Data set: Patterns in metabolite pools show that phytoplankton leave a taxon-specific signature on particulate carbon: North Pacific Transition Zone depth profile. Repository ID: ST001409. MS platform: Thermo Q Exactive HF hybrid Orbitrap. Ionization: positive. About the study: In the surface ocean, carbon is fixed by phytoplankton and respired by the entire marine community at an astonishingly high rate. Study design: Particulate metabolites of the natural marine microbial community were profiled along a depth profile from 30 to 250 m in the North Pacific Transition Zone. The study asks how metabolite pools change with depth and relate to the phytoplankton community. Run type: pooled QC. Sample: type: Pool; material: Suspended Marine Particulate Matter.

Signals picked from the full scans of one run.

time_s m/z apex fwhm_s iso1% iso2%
326 127.070 1.1e5 19 - -
326 741.230 6.0e4 21 - -
326 256.300 5.2e4 20 - -
326 318.170 4.9e4 87 - -
326 126.086 4.9e4 47 - -
326 106.053 4.0e4 17 - -
326 117.103 3.7e4 6 - -
326 404.032 3.3e4 5 - -
327 230.060 5.1e4 20 - -
327 135.092 3.7e4 8 - -
328 150.103 1.1e5 397 - -
328 137.937 7.3e4 17 - -
328 79.042 4.8e4 20 - -
328 288.144 4.4e4 19 - -
328 531.146 4.1e4 8 - -
328 200.184 4.0e4 19 - -
328 274.274 3.6e4 8 - -
329 373.093 1.2e5 69 - -
329 281.888 1.1e5 76 - -
329 336.181 1.1e5 394 - -
329 138.103 1.0e5 188 - -
329 445.274 7.5e4 68 - -
329 487.654 5.9e4 21 - -
329 357.968 5.8e4 64 - -
329 105.045 5.0e4 111 - -
329 241.004 5.0e4 25 - -
329 218.129 4.3e4 13 - -
329 695.323 4.2e4 15 - -
329 166.117 4.1e4 12 - -
329 280.170 4.0e4 29 - -
330 401.248 1.1e5 256 - -
330 243.149 1.0e5 237 - -
330 339.345 1.0e5 225 - -
330 141.062 7.2e4 23 - -
330 190.050 5.0e4 7 - -
330 341.919 3.7e4 8 - -
330 111.075 3.1e4 6 - -
331 257.164 1.0e5 234 - -
331 198.113 1.0e5 145 - -
331 167.118 6.4e4 175 - -
331 224.095 6.4e4 26 - -
331 422.184 5.2e4 32 - -
331 488.844 4.9e4 65 - -
331 153.139 4.5e4 9 - -
331 330.264 4.2e4 6 - -
331 484.058 3.3e4 14 - -
332 227.544 5.8e4 15 - -
332 147.931 3.8e4 15 - -
332 299.160 3.3e4 15 - -
333 78.035 1.1e5 20 - -
333 593.198 5.4e4 20 - -
333 131.163 5.3e4 93 - -
333 222.149 3.9e4 9 - -
333 212.894 3.8e4 7 - -
334 196.108 1.5e5 20 - -
334 195.124 7.1e4 55 - -
334 137.968 5.4e4 15 - -
334 146.118 4.8e4 28 - -
334 152.948 4.1e4 11 - -
334 225.124 4.0e4 9 - -
334 316.285 3.8e4 18 - -
334 367.952 3.4e4 8 - -
335 84.058 9.1e4 253 - -
335 73.077 5.9e4 38 - -
335 366.823 5.0e4 21 - -
335 168.088 4.0e4 24 - -
335 277.935 4.0e4 17 - -
335 308.160 7.2e4 13 - -
335 370.821 6.0e4 25 - -
335 196.116 5.4e4 18 - -
335 144.066 5.1e4 63 - -
335 126.055 4.6e4 73 - -
335 219.080 4.2e4 12 - -
335 208.108 3.8e4 6 - -
335 331.201 3.3e4 6 - -
336 407.092 1.1e5 14 - -
336 196.004 9.4e4 14 - -
336 275.103 5.8e4 22 - -
336 122.097 5.5e4 6 - -
336 244.133 5.5e4 255 - -
336 349.143 5.1e4 16 - -
336 275.143 4.4e4 53 - -
336 637.216 4.0e4 11 - -
336 117.103 3.7e4 6 - -
336 272.150 3.4e4 12 - -
337 137.637 1.7e5 17 37 -
337 138.475 1.6e5 17 - -
337 385.110 1.3e5 16 - -
337 618.179 1.1e5 14 - -
337 85.085 1.0e5 394 - -
337 138.140 9.9e4 14 - -
337 227.540 6.9e4 41 - -
337 147.113 6.2e4 203 - -
337 426.128 5.8e4 11 - -
337 242.223 5.5e4 99 - -
337 256.059 4.1e4 9 - -
337 172.097 3.6e4 11 - -
338 93.058 1.5e5 22 - -
338 160.037 8.0e4 20 - -
338 249.135 3.9e4 12 - -
339 176.018 7.9e4 16 - -
339 138.175 7.8e4 23 - -
339 91.042 5.1e4 18 - -
339 92.050 4.7e4 10 - -
339 166.117 4.5e4 44 - -
339 531.672 4.5e4 13 - -
339 138.095 4.4e4 9 - -
339 183.113 4.1e4 39 - -
339 176.093 4.0e4 14 - -
339 147.055 4.0e4 13 - -
339 274.274 3.9e4 28 - -
340 235.075 1.1e5 17 - -
341 117.147 2.1e5 582 - -
341 135.097 8.4e4 7 - -
341 657.753 3.9e4 6 - -
341 239.149 3.4e4 12 - -
341 239.128 3.1e4 7 - -
342 105.043 9.2e4 90 - -
342 188.128 5.0e4 78 - -
342 149.931 4.1e4 16 - -
342 136.076 3.9e4 64 - -
343 104.107 5.1e4 26 - -
344 133.084 9.8e4 28 - -
344 128.954 4.7e4 24 - -
344 311.127 3.4e4 13 - -
346 158.118 1.8e5 28 - -
346 134.090 1.6e5 25 - -
346 332.186 5.2e4 37 - -
346 155.118 4.1e4 56 - -
346 226.180 3.8e4 13 - -
346 62.982 3.4e4 9 - -
347 182.109 9.2e4 17 - -
347 461.139 5.6e4 47 - -
347 138.091 4.3e4 6 - -
347 153.139 3.5e4 31 - -
347 492.324 3.1e4 9 - -
348 158.154 4.3e4 62 - -
349 145.097 3.5e4 12 - -
350 135.097 1.2e5 23 - -
350 182.105 4.8e4 20 - -
350 161.071 3.9e4 8 - -
350 111.075 3.6e4 11 - -
350 284.295 3.5e4 26 - -
350 343.187 3.2e4 5 - -
352 103.055 1.5e5 28 - -
353 180.096 9.0e4 24 - -
353 107.050 5.2e4 58 - -
353 126.086 4.1e4 45 - -
353 176.118 3.9e4 23 - -
353 243.134 3.5e4 17 - -
353 256.264 3.4e4 7 - -
355 377.174 5.5e4 28 - -
355 149.060 4.9e4 42 - -
355 373.963 4.1e4 30 - -
355 177.102 3.9e4 14 - -
355 105.074 3.4e4 12 - -
355 240.171 3.2e4 21 - -
355 119.126 3.1e4 9 - -
355 230.059 3.0e4 8 - -
355 187.097 3.0e4 19 - -
356 405.200 6.5e4 106 - -
356 144.081 6.1e4 28 - -
356 133.076 4.9e4 81 - -
356 174.113 4.3e4 37 - -
356 154.086 3.4e4 7 - -
356 277.935 3.2e4 12 - -
356 547.816 3.2e4 7 - -
357 416.987 3.2e4 9 - -
357 415.777 3.0e4 8 - -
358 115.051 3.9e4 36 - -
358 500.193 3.5e4 14 - -
358 207.113 3.3e4 17 - -
358 342.218 3.1e4 15 - -
359 343.150 1.7e5 37 - -
359 280.169 3.7e4 6 - -
359 366.210 3.6e4 7 - -
359 227.540 3.5e4 9 - -
360 218.139 2.3e5 33 - -
360 145.076 5.2e4 181 - -
360 686.690 4.4e4 15 - -
360 144.077 3.7e4 19 - -
361 340.123 5.6e4 50 - -
361 343.187 4.8e4 31 - -
361 331.202 4.0e4 48 - -
361 242.284 3.4e4 8 - -
361 314.146 3.3e4 13 - -
362 174.137 2.2e5 27 - -
362 204.113 4.7e4 32 - -
362 211.108 3.4e4 21 - -
362 111.075 3.1e4 5 - -
363 128.131 1.2e5 25 - -
363 145.097 4.2e4 30 - -
363 147.055 3.8e4 29 - -
363 164.093 3.7e4 42 - -
363 240.123 3.6e4 13 - -
363 256.264 3.5e4 13 - -
363 456.156 2.9e4 12 - -
364 213.094 1.3e5 11 - -
364 297.160 5.3e4 64 - -
364 297.049 4.6e4 48 - -
